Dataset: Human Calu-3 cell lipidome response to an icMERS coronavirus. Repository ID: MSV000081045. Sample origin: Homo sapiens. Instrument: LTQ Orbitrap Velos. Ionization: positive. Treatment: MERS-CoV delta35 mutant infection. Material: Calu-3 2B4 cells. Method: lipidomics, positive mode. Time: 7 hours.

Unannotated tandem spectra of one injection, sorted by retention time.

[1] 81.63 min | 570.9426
# Mass	int
325.064	14
371.293	17
383.215	10
430.377	13
431.276	11
436.849	14
441.384	13
457.341	11
483.364	12
485.439	10
486.326	13
489.313	17
497.457	16
509.807	11
511.482	51
512.503	21
513.467	38
529.877	10
552.536	47
553.490	100
554.486	26
562.941	34

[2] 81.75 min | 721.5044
# Mass	int
184.040	60
185.050	17
580.410	19
597.627	40
615.296	14
623.608	14
633.406	16
636.043	28
636.908	14
639.121	17
661.060	50
661.712	38
662.787	22
663.506	24
664.393	16
677.430	17
679.460	23
687.750	14
691.534	14
702.845	21
703.688	100
704.700	58

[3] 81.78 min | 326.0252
# Mass	int
98.984	12
174.992	3
223.995	27
224.979	54
233.036	5
249.974	15
266.005	13
266.986	100
267.010	22
267.993	6

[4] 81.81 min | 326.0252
# Mass	int
122.954	5
133.055	5
137.052	4
174.889	5
183.081	5
197.077	5
245.111	10
251.008	29
253.189	8
266.058	7
267.033	100
267.937	5
269.058	5
285.223	9
291.279	5
308.281	8
309.239	32
310.304	8

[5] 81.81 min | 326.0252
# Mass	int
222.994	4
223.978	8
224.979	34
266.006	41
266.989	100

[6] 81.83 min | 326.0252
# Mass	int
238.225	6
241.183	4
263.238	3
265.096	12
266.033	100
267.055	22
268.193	8
282.210	4
283.327	4
284.270	5
290.289	5
307.212	20
308.259	38
309.329	11

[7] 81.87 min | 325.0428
# Mass	int
123.052	5
152.976	4
179.061	5
180.996	10
193.052	10
195.078	5
233.241	5
237.129	7
243.079	7
251.129	10
263.267	4
264.235	9
264.998	100
265.962	32
267.031	31
279.241	5
283.227	5
289.271	8
296.350	5
306.263	22
307.325	92
308.289	9

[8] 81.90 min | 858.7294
# Mass	int
183.998	100
561.683	3
573.918	4
575.148	4
594.629	4
602.478	7
673.712	5
771.704	4
773.091	3
773.777	5
798.838	10
799.698	5
800.653	7
815.816	5
823.944	4
828.761	4
840.757	18
841.707	13

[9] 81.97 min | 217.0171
# Mass	int
59.086	6
111.141	9
115.041	4
119.041	4
123.159	4
135.093	6
155.084	25
157.075	100
158.009	13
159.118	6
173.144	51
174.217	3
175.226	11
176.126	8
181.042	4
198.146	5
199.103	56
200.235	6

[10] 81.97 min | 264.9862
# Mass	int
221.992	7
222.976	100
223.978	21
247.242	8
264.987	77

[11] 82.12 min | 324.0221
# Mass	int
163.085	6
179.094	19
180.054	19
181.038	5
235.200	11
236.223	7
239.006	11
250.132	9
261.205	7
263.183	22
264.044	86
265.051	56
266.175	31
277.347	8
279.331	6
281.148	10
282.157	9
287.270	5
289.261	7
305.298	71
306.231	100
307.277	36

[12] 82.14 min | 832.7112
# Mass	int
183.974	100
355.112	13
535.605	6
561.632	9
618.451	4
633.696	4
647.808	4
649.644	6
691.772	5
747.467	8
748.297	7
751.433	6
769.370	5
772.608	14
773.571	28
774.838	6
775.562	3
796.605	6
814.728	14
815.726	14
823.795	3

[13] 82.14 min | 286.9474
# Mass	int
104.992	100
177.067	19
205.045	3

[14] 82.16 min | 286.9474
# Mass	int
104.886	100
155.061	5
161.033	4
163.173	7
171.181	8
177.074	11
199.098	4
204.994	25
209.178	5
213.040	6
226.191	12
227.075	23
228.021	7
229.075	19
230.067	6
243.112	6
245.085	23
246.164	5
251.253	4
268.249	17
269.157	54
270.204	25

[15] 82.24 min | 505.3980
# Mass	int
225.262	4
311.306	6
341.314	5
364.353	4
373.370	4
417.490	13
420.184	10
421.082	10
423.134	17
424.231	4
429.459	8
445.314	43
447.347	26
449.478	4
462.471	4
463.475	5
469.504	10
487.442	100
488.418	24
489.382	4
496.298	8
497.122	19

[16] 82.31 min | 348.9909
# Mass	int
123.099	5
149.167	6
187.090	6
193.088	5
195.215	9
203.211	5
261.297	12
263.155	7
267.028	27
273.075	5
277.206	5
287.060	14
289.177	48
291.120	29
292.238	8
303.314	12
305.343	12
307.114	5
321.345	9
330.364	11
331.273	100
340.738	8

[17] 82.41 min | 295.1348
# Mass	int
122.997	6
135.072	3
151.184	4
177.092	5
179.046	12
181.108	3
193.212	4
207.034	7
217.250	4
221.163	12
223.099	4
233.184	3
234.172	3
235.148	24
236.200	5
237.137	26
249.230	5
250.295	4
251.316	5
253.227	5
277.126	100
278.267	12

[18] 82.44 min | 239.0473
# Mass	int
116.968	74
117.971	31
134.979	4
138.000	44
138.984	3
156.011	4
162.000	22
179.027	42
180.011	4
180.995	30
182.154	16
195.036	48
196.039	100
196.169	4
197.041	49
221.202	4
222.185	6

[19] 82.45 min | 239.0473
# Mass	int
89.062	3
124.110	4
133.012	11
137.122	3
179.030	100
179.902	5
181.175	7
182.132	10
193.228	9
195.046	39
196.049	80
197.069	58
203.194	7
221.178	54
222.146	9

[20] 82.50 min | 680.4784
# Mass	int
425.256	5
516.100	5
556.466	5
559.557	7
579.397	4
590.420	6
595.462	25
596.333	9
598.462	8
608.685	5
619.611	8
620.531	37
621.497	11
622.469	17
623.224	18
624.478	21
635.447	8
639.300	8
645.687	15
662.600	100
663.591	49
671.552	10

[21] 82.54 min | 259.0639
# Mass	int
109.023	5
147.168	6
149.108	5
153.098	5
157.018	24
169.162	4
177.063	19
198.204	8
199.046	12
200.040	4
201.143	15
212.208	8
213.112	5
215.145	14
216.095	17
217.091	100
221.103	4
223.244	9
231.190	6
241.182	73
242.184	20
249.268	7

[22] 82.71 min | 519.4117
# Mass	int
179.148	4
241.055	5
275.178	5
283.181	7
387.200	12
434.260	7
435.131	14
437.135	16
445.365	11
457.345	5
459.287	33
460.244	8
461.276	32
462.255	6
475.375	7
476.258	5
477.397	9
478.385	5
483.506	7
501.416	100
502.348	22
510.776	4

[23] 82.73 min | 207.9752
# Mass	int
93.103	4
109.051	20
111.007	8
123.090	19
124.077	11
125.067	9
128.053	4
138.129	5
147.170	9
148.064	11
149.166	7
150.055	8
152.054	10
163.095	7
164.037	7
165.142	29
166.069	38
166.946	23
179.163	12
189.070	17
190.169	98
191.128	100

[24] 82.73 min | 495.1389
# Mass	int
259.064	100
327.078	10
383.140	44
439.202	64

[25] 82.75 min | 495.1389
# Mass	int
258.992	100
383.211	3
413.275	6
434.228	4
435.331	9
437.255	8
439.209	83
476.470	9
477.381	27
478.410	3

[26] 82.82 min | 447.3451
# Mass	int
85.044	27
99.012	22
141.030	81
148.921	9
289.080	100
307.168	38
429.381	6
431.170	3

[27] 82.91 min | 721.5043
# Mass	int
184.090	55
185.004	11
539.452	12
575.482	14
580.474	16
589.568	13
597.595	14
606.588	15
633.568	16
636.779	16
639.205	16
640.299	14
661.407	91
662.329	20
663.409	41
677.782	12
679.684	16
685.109	12
689.859	11
702.821	38
703.735	100
704.708	47

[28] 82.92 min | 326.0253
# Mass	int
98.984	13
174.992	3
223.994	26
224.979	55
233.036	4
249.973	12
266.005	14
266.986	100
267.011	20
267.992	7

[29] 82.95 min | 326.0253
# Mass	int
123.045	3
133.046	5
136.979	5
175.045	4
177.151	4
197.141	7
245.004	16
250.972	32
253.186	13
266.186	5
267.000	100
268.189	6
269.086	6
285.215	5
291.237	4
308.294	11
309.242	28
310.250	4

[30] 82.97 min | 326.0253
# Mass	int
123.105	5
183.168	4
237.212	3
244.051	5
251.206	3
263.131	7
264.314	4
265.181	15
265.989	100
267.068	38
268.186	6
269.084	5
284.116	5
291.223	3
294.327	3
307.270	23
308.227	38
309.188	16
